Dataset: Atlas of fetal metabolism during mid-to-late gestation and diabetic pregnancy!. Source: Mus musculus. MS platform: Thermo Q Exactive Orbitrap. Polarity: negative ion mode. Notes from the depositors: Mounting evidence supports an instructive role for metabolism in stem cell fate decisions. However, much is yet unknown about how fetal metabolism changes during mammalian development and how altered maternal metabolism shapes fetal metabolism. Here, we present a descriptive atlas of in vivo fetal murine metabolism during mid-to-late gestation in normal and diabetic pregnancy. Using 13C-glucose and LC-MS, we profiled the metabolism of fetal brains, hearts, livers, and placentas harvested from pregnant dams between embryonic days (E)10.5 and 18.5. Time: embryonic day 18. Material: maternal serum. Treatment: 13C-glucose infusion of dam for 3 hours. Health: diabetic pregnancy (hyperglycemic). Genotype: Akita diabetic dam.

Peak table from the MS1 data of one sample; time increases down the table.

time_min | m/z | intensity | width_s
15.10 | 173.969 | 1.6e4 | 148
15.10 | 266.010 | 1.5e4 | 165
15.10 | 234.925 | 1.4e4 | 137
15.16 | 235.952 | 3.7e4 | 81
15.16 | 330.858 | 1.8e4 | 123
15.16 | 198.948 | 1.7e4 | 130
15.16 | 292.915 | 1.7e4 | 84
15.16 | 297.152 | 1.4e4 | 196
15.22 | 251.946 | 3.2e4 | 141
15.22 | 154.971 | 2.4e4 | 102
15.22 | 252.943 | 2.3e4 | 130
15.22 | 352.894 | 2.3e4 | 144
15.22 | 232.936 | 1.9e4 | 116
15.28 | 182.956 | 9.5e4 | 62
15.28 | 414.843 | 6.8e4 | 116
15.28 | 154.958 | 6.5e4 | 141
15.28 | 315.884 | 3.0e4 | 116
15.28 | 270.892 | 2.7e4 | 106
15.28 | 232.948 | 1.8e4 | 88
15.34 | 172.969 | 2.6e5 | 144
15.34 | 314.885 | 1.7e5 | 127
15.34 | 336.867 | 6.5e4 | 137
15.34 | 184.934 | 3.9e4 | 31
15.34 | 325.183 | 1.9e4 | 301
15.39 | 254.918 | 2.2e5 | 120
15.39 | 183.029 | 9.7e4 | 28
15.39 | 184.989 | 3.3e4 | 63
15.39 | 498.825 | 2.7e4 | 109
15.39 | 182.944 | 2.2e4 | 39
15.39 | 95.004 | 1.6e4 | 59
15.45 | 182.935 | 1.3e5 | 107
15.51 | 185.028 | 2.8e4 | 35
15.51 | 276.925 | 1.8e4 | 74
15.51 | 254.930 | 1.4e4 | 95
15.57 | 354.877 | 1.1e5 | 105
15.57 | 176.940 | 1.9e4 | 98
15.62 | 96.976 | 7.3e4 | 361
15.62 | 520.807 | 4.1e4 | 60
15.62 | 255.918 | 2.5e4 | 116
15.62 | 420.851 | 2.1e4 | 120
15.62 | 220.886 | 1.5e4 | 169
15.68 | 94.969 | 2.2e4 | 122
15.68 | 316.044 | 1.9e4 | 166
15.68 | 386.845 | 1.7e4 | 74
15.75 | 294.910 | 5.7e4 | 81
15.75 | 272.018 | 3.4e4 | 176
15.75 | 370.851 | 2.3e4 | 102
15.75 | 256.915 | 1.7e4 | 105
15.80 | 94.991 | 4.9e5 | 72
15.80 | 194.951 | 1.4e5 | 112
15.80 | 312.010 | 7.4e4 | 109
15.80 | 290.028 | 4.9e4 | 169
15.80 | 320.889 | 2.8e4 | 42
15.80 | 240.889 | 2.1e4 | 176
15.80 | 536.781 | 1.7e4 | 84
15.80 | 476.816 | 1.7e4 | 60
15.80 | 356.865 | 1.6e4 | 127
15.80 | 392.833 | 1.5e4 | 91
15.86 | 204.912 | 2.1e5 | 84
15.86 | 72.968 | 2.3e4 | 242
15.86 | 156.950 | 1.8e4 | 137
15.86 | 542.788 | 1.8e4 | 38
15.92 | 224.915 | 9.4e4 | 130
15.92 | 376.859 | 8.7e4 | 67
15.92 | 460.841 | 3.5e4 | 38
15.92 | 276.900 | 3.4e4 | 70
15.92 | 260.922 | 2.9e4 | 42
15.92 | 355.877 | 2.3e4 | 81
15.92 | 385.860 | 1.9e4 | 20
15.92 | 280.881 | 1.8e4 | 52
15.92 | 373.852 | 1.6e4 | 21
15.92 | 146.964 | 1.6e4 | 24
15.92 | 206.910 | 1.4e4 | 70
15.97 | 244.905 | 1.7e5 | 42
15.97 | 310.876 | 1.5e5 | 35
15.97 | 377.981 | 5.6e4 | 42
15.97 | 234.944 | 5.0e4 | 59
15.97 | 343.869 | 3.8e4 | 14
15.97 | 342.872 | 3.6e4 | 38
15.97 | 323.873 | 3.3e4 | 31
15.97 | 288.895 | 3.3e4 | 38
15.97 | 442.830 | 3.0e4 | 38
15.97 | 316.892 | 2.9e4 | 38
15.97 | 290.887 | 2.4e4 | 28
15.97 | 365.864 | 2.0e4 | 28
15.97 | 312.882 | 1.7e4 | 28
15.97 | 548.793 | 1.7e4 | 24
15.97 | 355.999 | 1.6e4 | 42
15.97 | 486.819 | 1.5e4 | 42
15.97 | 326.850 | 1.5e4 | 49
15.97 | 526.814 | 1.4e4 | 35
16.03 | 350.869 | 1.2e5 | 24
16.03 | 264.907 | 7.2e4 | 45
16.03 | 370.871 | 6.9e4 | 21
16.03 | 421.849 | 5.2e4 | 14
16.03 | 335.881 | 4.7e4 | 10
16.03 | 482.822 | 4.5e4 | 20
16.03 | 448.835 | 4.5e4 | 14
16.03 | 300.915 | 4.5e4 | 28
16.03 | 429.836 | 4.1e4 | 17
